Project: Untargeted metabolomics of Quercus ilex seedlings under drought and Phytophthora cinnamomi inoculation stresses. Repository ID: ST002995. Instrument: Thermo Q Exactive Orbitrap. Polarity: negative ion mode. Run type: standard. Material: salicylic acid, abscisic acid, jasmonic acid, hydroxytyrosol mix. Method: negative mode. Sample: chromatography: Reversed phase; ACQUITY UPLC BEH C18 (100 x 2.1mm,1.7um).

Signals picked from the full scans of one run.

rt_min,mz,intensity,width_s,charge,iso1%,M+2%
0.92,393.822,9.8e4,42,-,-,-
0.92,146.961,9.3e4,33,-,-,-
0.92,159.979,9.1e4,24,-,-,-
0.93,87.009,5.5e5,174,-,-,-
0.93,248.909,2.1e5,57,-,-,-
0.93,159.030,2.0e5,21,-,-,-
0.93,346.886,1.0e5,54,-,-,-
0.93,113.017,8.8e4,11,-,-,-
0.95,89.024,1.0e6,8,-,-,-
0.95,113.555,9.0e5,5,-,-,-
0.95,96.520,1.8e5,12,-,-,-
0.95,113.985,1.4e5,4,-,-,-
0.95,289.033,1.4e5,72,-,-,-
0.95,199.025,1.2e5,3,-,-,-
0.95,211.900,9.0e4,4,-,-,-
0.95,310.881,8.4e4,13,-,-,-
0.96,221.929,1.2e6,5,-,-,-
0.96,112.420,8.8e5,6,-,-,-
0.96,98.974,6.3e5,9,-,-,-
0.96,118.927,4.7e5,11,-,-,-
0.96,317.916,4.4e5,5,1,15,-
0.96,239.939,2.8e5,5,-,-,-
0.96,227.894,2.1e5,11,-,-,-
0.96,325.872,2.0e5,4,-,-,-
0.96,371.877,1.7e5,5,-,-,-
0.96,289.916,1.6e5,3,-,-,-
0.96,230.944,1.3e5,3,-,-,-
0.96,169.051,1.2e5,9,-,-,-
0.96,238.981,8.8e4,3,-,-,-
0.96,113.018,8.1e4,12,-,-,-
0.98,267.934,1.2e6,5,-,-,-
0.98,273.900,1.2e6,5,-,-,-
0.98,299.942,3.8e5,3,-,-,-
0.98,128.035,2.2e5,14,-,-,-
0.98,113.153,1.4e5,5,-,-,-
0.98,218.932,1.3e5,19,-,-,-
0.98,255.890,1.1e5,5,-,-,-
0.98,271.911,1.1e5,4,-,-,-
0.98,338.856,9.7e4,4,-,-,-
0.98,257.906,9.7e4,4,-,-,-
0.98,258.915,9.5e4,53,-,-,-
0.98,265.939,9.3e4,4,-,-,-
0.98,176.932,9.2e4,4,-,-,-
0.99,323.883,1.3e5,4,-,-,-
0.99,330.870,1.1e5,61,-,-,-
0.99,305.908,8.8e4,3,-,-,-
1.00,112.418,4.8e5,6,-,-,-
1.02,113.557,4.4e5,7,-,-,-
1.02,383.832,2.1e5,107,-,-,-
1.02,154.946,1.3e5,41,-,-,-
1.02,275.879,1.1e5,28,-,-,-
1.02,309.901,1.0e5,26,-,-,-
1.03,221.947,7.5e5,48,-,-,-
1.03,215.005,9.6e4,4,-,-,-
1.03,110.985,9.0e4,77,-,-,-
1.04,113.122,1.0e5,13,-,-,-
1.06,117.019,4.4e5,46,-,-,-
1.06,133.050,2.1e5,85,-,-,-
1.06,175.025,1.4e5,7,-,-,-
1.06,113.153,1.2e5,7,-,-,-
1.06,102.949,1.0e5,99,-,-,-
1.06,233.860,1.0e5,30,-,-,-
1.06,235.046,8.4e4,18,-,-,-
1.07,75.009,5.4e5,10,-,-,-
1.08,283.007,1.3e5,11,-,-,-
1.10,98.974,6.1e5,6,-,-,-
1.10,110.976,2.6e5,41,-,-,-
1.10,456.846,1.3e5,70,-,-,-
1.10,170.018,1.0e5,23,-,-,-
1.10,307.883,9.7e4,13,-,-,-
1.10,403.793,8.2e4,58,-,-,-
1.11,113.024,5.8e5,18,-,-,-
1.11,266.905,1.5e5,24,-,-,-
1.11,114.951,1.1e5,25,-,-,-
1.11,322.914,9.6e4,37,-,-,-
1.11,111.020,9.0e4,16,-,-,-
1.13,230.029,9.2e4,20,-,-,-
1.13,340.877,8.6e4,93,-,-,-
1.14,130.944,2.2e5,45,-,-,-
1.14,103.920,8.8e4,198,-,-,-
1.15,227.913,1.6e5,33,-,-,-
1.15,132.900,8.3e4,16,-,-,-
1.17,118.927,4.7e5,13,-,-,-
1.17,113.985,1.3e5,19,-,-,-
1.19,89.024,1.0e6,13,-,-,-
1.19,112.420,2.2e5,6,-,-,-
1.21,156.925,4.0e5,78,-,-,-
1.21,116.924,1.0e5,18,-,-,-
1.22,99.009,2.1e5,142,-,-,-
1.23,118.030,8.4e4,24,-,-,-
1.25,113.153,1.0e5,6,-,-,-
1.26,113.025,5.9e5,8,-,-,-
1.27,89.024,9.3e5,11,-,-,-
1.27,153.869,8.2e4,10,-,-,-
1.29,75.009,7.8e5,7,-,-,-
1.29,122.024,1.4e5,65,-,-,-
1.29,93.008,9.6e4,59,-,-,-
1.29,336.877,9.2e4,62,-,-,-
1.30,112.971,1.3e5,22,-,-,-
1.30,132.868,1.2e5,9,-,-,-
